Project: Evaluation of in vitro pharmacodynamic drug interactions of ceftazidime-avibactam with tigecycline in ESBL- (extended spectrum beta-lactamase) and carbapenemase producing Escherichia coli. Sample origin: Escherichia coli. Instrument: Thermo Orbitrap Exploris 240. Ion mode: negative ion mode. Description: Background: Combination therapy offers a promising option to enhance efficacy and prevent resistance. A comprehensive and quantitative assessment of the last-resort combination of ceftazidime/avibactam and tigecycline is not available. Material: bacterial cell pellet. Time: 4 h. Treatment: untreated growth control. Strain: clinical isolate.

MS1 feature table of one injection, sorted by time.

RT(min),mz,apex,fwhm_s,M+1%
19.54,189.078,3.2e5,2,-
19.54,177.078,3.2e5,2,-
19.54,200.094,3.0e5,2,-
19.54,144.057,2.9e5,2,-
19.54,162.067,2.8e5,2,-
19.54,107.025,2.8e5,6,-
19.54,146.072,2.6e5,2,-
19.54,184.063,2.5e5,5,-
19.54,116.026,2.5e5,4,-
19.54,108.057,2.5e5,2,-
19.54,81.046,2.3e5,2,-
19.54,183.068,2.3e5,2,-
19.54,104.026,2.3e5,3,-
19.54,190.074,2.2e5,2,-
19.54,212.094,2.2e5,5,-
19.54,108.020,2.1e5,5,-
19.54,202.074,2.0e5,5,-
19.54,187.063,2.0e5,2,-
19.54,216.089,1.9e5,5,-
19.54,239.105,1.8e5,5,-
19.54,237.090,1.7e5,5,-
19.54,149.047,1.7e5,7,-
19.54,160.063,1.7e5,2,-
19.54,188.094,1.7e5,5,-
19.54,204.089,1.5e5,5,-
19.54,214.074,1.5e5,6,-
19.54,196.063,1.5e5,2,-
19.54,211.074,1.4e5,4,-
19.54,174.079,1.4e5,6,-
19.54,228.089,1.4e5,2,-
19.54,230.105,1.3e5,2,-
19.54,158.047,1.3e5,5,-
19.54,223.074,1.3e5,2,-
19.54,201.078,1.3e5,4,-
19.54,227.105,1.2e5,5,-
19.54,165.078,1.2e5,2,-
19.54,255.100,1.2e5,5,-
19.54,243.100,1.2e5,6,-
19.54,224.094,1.2e5,5,-
19.54,93.010,1.2e5,7,-
19.54,135.068,1.2e5,5,-
19.54,191.094,1.2e5,5,-
19.54,199.074,1.1e5,2,-
19.54,158.073,1.1e5,6,-
19.54,125.036,1.1e5,6,-
19.54,162.079,1.1e5,2,-
19.54,166.062,1.1e5,2,-
19.54,203.094,1.0e5,6,-
19.54,188.058,9.9e4,5,-
19.54,139.051,9.9e4,3,-
19.54,142.041,9.7e4,6,-
19.54,266.116,9.5e4,2,-
19.54,146.036,9.5e4,9,-
19.54,155.037,9.0e4,3,-
19.54,170.047,8.9e4,2,-
19.54,200.058,8.8e4,6,-
19.54,215.094,8.7e4,10,-
19.54,201.090,8.6e4,2,-
19.54,214.110,8.3e4,6,-
19.54,241.084,8.2e4,5,-
19.54,182.047,8.2e4,5,-
19.54,176.083,7.8e4,2,-
19.54,257.116,7.6e4,5,-
19.54,119.036,7.5e4,6,-
19.55,251.105,8.5e4,5,-
19.57,90.010,3.1e5,4,-
19.58,174.067,9.1e4,5,-
19.59,73.030,7.9e5,5,-
19.66,73.030,8.8e5,4,-
19.68,83.025,2.1e6,2,-
19.70,131.036,4.2e5,6,-
19.70,65.999,3.4e5,9,-
19.70,138.067,2.5e5,6,-
19.71,73.030,8.7e5,9,-
19.73,104.026,1.7e5,6,-
19.73,117.021,9.2e4,4,-
19.73,134.060,8.1e4,7,-
19.73,135.068,7.4e4,6,-
19.75,107.038,1.2e5,14,-
19.76,101.061,5.7e5,16,-
19.77,65.015,1.9e6,3,-
19.81,66.010,4.5e5,2,-
19.81,90.010,3.0e5,2,-
19.81,116.026,2.0e5,14,-
19.81,117.021,1.2e5,2,-
19.81,120.020,1.0e5,2,-
19.87,61.018,1.9e6,3,-
19.88,198.079,4.0e5,3,-
19.88,213.090,3.4e5,3,-
19.88,225.090,3.2e5,3,-
19.88,185.083,2.4e5,2,-
19.88,210.079,2.4e5,2,-
19.88,200.094,2.3e5,3,-
19.88,169.052,1.6e5,3,-
19.88,196.063,1.5e5,2,-
19.88,156.057,1.4e5,3,-
19.88,224.094,1.2e5,2,-
19.88,252.100,1.2e5,5,-
19.88,199.074,1.1e5,2,-
19.88,266.116,9.9e4,2,-
19.88,162.079,8.0e4,4,-
19.93,73.030,9.4e5,9,-
19.95,66.010,2.2e5,3,-
19.98,73.030,9.0e5,3,-
